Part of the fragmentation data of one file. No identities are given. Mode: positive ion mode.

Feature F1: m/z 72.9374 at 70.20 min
#peak_mz Relative
42.9992 6
43.0180 5
44.0495 6
45.0339 14
55.9349 75
57.0323 2
57.9338 4
72.9372 100

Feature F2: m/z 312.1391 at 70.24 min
#peak_mz Relative
102.0890 9
109.9809 16
113.9752 11
123.9961 18
133.9815 26
135.9970 13
138.0109 12
141.9702 100
147.9965 13
151.0203 9
151.9917 14
155.9866 91
162.0122 13
168.0208 8
168.9921 10
170.0020 27
176.0271 14
178.9181 13
179.9861 8
182.0017 10
184.0190 18
192.0230 8
206.0364 10
210.0320 10
211.0415 10
223.0405 9
224.0461 11
237.0573 37
237.9911 12
238.0663 14
251.0723 98
252.0783 11
252.9528 11
265.0858 13
266.1490 9
278.0944 10

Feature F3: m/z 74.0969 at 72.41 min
#peak_mz Relative
41.9582 3
44.0500 32
46.0655 100
56.9355 5
74.0968 22

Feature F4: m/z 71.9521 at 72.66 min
#peak_mz Relative
40.1865 4
42.0335 17
43.0173 10
43.9543 14
44.0504 42
44.0748 2
55.0540 11
55.9342 22
55.9569 22
56.0508 14
57.0577 19
71.9519 100

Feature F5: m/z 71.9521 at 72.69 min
#peak_mz Relative
40.0765 2
42.0348 4
44.0131 4
44.0493 13
55.0546 8
55.9346 20
55.9567 20
56.2045 2
57.0575 15
71.9514 100

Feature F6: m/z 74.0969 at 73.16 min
#peak_mz Relative
42.0327 3
44.0499 30
45.0570 8
46.0652 100
46.0896 2
56.9347 7
74.0957 13

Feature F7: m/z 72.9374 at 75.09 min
#peak_mz Relative
43.0189 3
45.0345 16
55.9344 100
57.0348 5
72.9373 77

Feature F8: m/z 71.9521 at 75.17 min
#peak_mz Relative
42.0349 7
44.0492 2
45.0318 10
55.9346 11
55.9575 9
56.0510 4
70.0630 3
71.9514 100

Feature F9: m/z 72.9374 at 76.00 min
#peak_mz Relative
43.0176 8
44.0122 14
45.0340 17
53.0389 8
55.9346 83
56.0495 6
72.9375 100

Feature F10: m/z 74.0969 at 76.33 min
#peak_mz Relative
41.9591 6
42.0337 2
44.0503 28
45.0574 2
46.0357 2
46.0655 100
55.9343 3
74.0970 11

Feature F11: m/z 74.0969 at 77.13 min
#peak_mz Relative
44.0499 32
45.0574 3
46.0656 100
55.9345 7
74.0965 17

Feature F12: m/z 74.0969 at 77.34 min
#peak_mz Relative
42.0334 9
44.0499 35
46.0655 100
56.9348 8
74.0966 38

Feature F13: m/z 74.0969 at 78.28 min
#peak_mz Relative
42.0331 2
44.0497 24
45.0569 5
46.0007 4
46.0652 100
56.9348 4
59.0723 4
74.0962 11

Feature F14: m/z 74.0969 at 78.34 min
#peak_mz Relative
42.0339 4
44.0495 14
46.0658 100
55.9467 2
56.9356 4
74.0968 33

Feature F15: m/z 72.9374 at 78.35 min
#peak_mz Relative
43.0372 5
45.0346 23
55.0536 5
55.9347 81
72.9371 100

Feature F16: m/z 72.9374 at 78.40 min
#peak_mz Relative
43.0315 4
44.0128 2
45.0345 10
55.9347 97
56.0496 9
72.9369 100

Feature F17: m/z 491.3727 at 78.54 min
#peak_mz Relative
67.0543 16
69.0702 25
71.0862 20
81.0695 50
87.0433 16
95.0853 24
99.0425 18
99.0807 29
109.1015 28
121.1013 19
123.1165 19
133.1007 23
135.0801 21
135.1183 17
149.0966 19
163.1476 23
167.1074 18
175.1487 20
187.1491 18
205.1583 21
217.1575 19
223.1689 36
235.1681 27
237.1842 22
317.2455 16
341.2471 43
355.2625 26
357.2777 20
375.3264 23
377.2672 23
391.2856 19
437.3406 45
455.3521 44
473.3612 100
474.3637 17
491.3687 55

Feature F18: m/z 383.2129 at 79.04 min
#peak_mz Relative
97.9807 7
109.9814 10
113.9754 16
123.9969 9
126.0126 5
127.9772 6
127.9913 20
140.0292 4
141.9710 78
142.0071 11
154.0439 6
155.9865 83
168.0588 5
170.0021 100
182.0030 5
182.0740 4
184.0178 75
198.0337 67
210.0313 4
212.0495 74
213.0527 4
225.0574 4
226.0644 51
239.0733 8
240.0798 44
253.0881 19
254.0963 33
266.1678 5
267.1045 19
268.1125 11
281.1204 19
282.1281 5
296.1969 9
308.1430 5
310.1620 7
311.1644 12

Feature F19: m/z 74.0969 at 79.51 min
#peak_mz Relative
42.0339 6
44.0502 26
46.0659 100
57.9351 5
74.0965 16

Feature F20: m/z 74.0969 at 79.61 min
#peak_mz Relative
44.0502 40
45.0575 4
46.0655 100
74.0969 23

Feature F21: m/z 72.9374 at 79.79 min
#peak_mz Relative
43.0330 2
45.0343 22
55.9346 77
56.0977 2
72.9367 100

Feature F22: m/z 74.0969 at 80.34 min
#peak_mz Relative
42.0338 4
44.0497 20
45.0585 6
46.0656 100
56.9344 2
74.0968 15

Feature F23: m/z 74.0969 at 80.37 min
#peak_mz Relative
42.0351 6
44.0496 37
45.0571 12
46.0655 100
57.0337 4
74.0966 16

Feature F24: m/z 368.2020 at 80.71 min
#peak_mz Relative
109.9811 20
113.9750 16
123.9969 10
141.9704 72
142.0079 11
155.9865 100
164.0287 10
167.9867 14
170.0026 62
176.0271 18
184.0177 43
196.0163 12
198.0341 35
206.0368 10
212.0493 29
220.0547 11
224.0486 23
225.0571 10
226.0656 25
234.0701 10
237.0582 18
238.0634 37
239.0717 22
240.0824 12
251.0726 85
252.0793 60
253.0853 13
265.0872 86
266.0956 44
279.1022 55
293.1191 40
307.1343 28
322.2134 31
332.1428 10
334.1593 36
336.1756 26

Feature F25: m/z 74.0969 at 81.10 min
#peak_mz Relative
42.0343 3
44.0500 31
45.0584 4
46.0656 100
74.0962 13

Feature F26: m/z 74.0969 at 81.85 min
#peak_mz Relative
42.0334 3
44.0503 24
45.0343 2
46.0656 100
74.0965 24

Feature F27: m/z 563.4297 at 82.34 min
#peak_mz Relative
104.1263 4
247.1881 4
283.2096 16
339.2717 100
340.2751 9

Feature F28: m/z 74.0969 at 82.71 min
#peak_mz Relative
42.0341 6
44.0498 44
45.0569 2
46.0656 100
56.9355 3
74.0965 20

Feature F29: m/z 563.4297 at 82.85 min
#peak_mz Relative
283.1875 15
284.1894 1
545.4185 1
563.4276 100

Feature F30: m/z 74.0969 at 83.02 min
#peak_mz Relative
44.0504 26
45.0571 4
46.0656 100
56.9350 3
74.0968 25

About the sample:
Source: Homo sapiens
Instrument: 6545 Q-TOF LC/MS
Dose: 15 uL injection
Study: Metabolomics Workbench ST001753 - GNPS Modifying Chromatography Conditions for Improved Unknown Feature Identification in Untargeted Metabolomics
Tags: GNPS
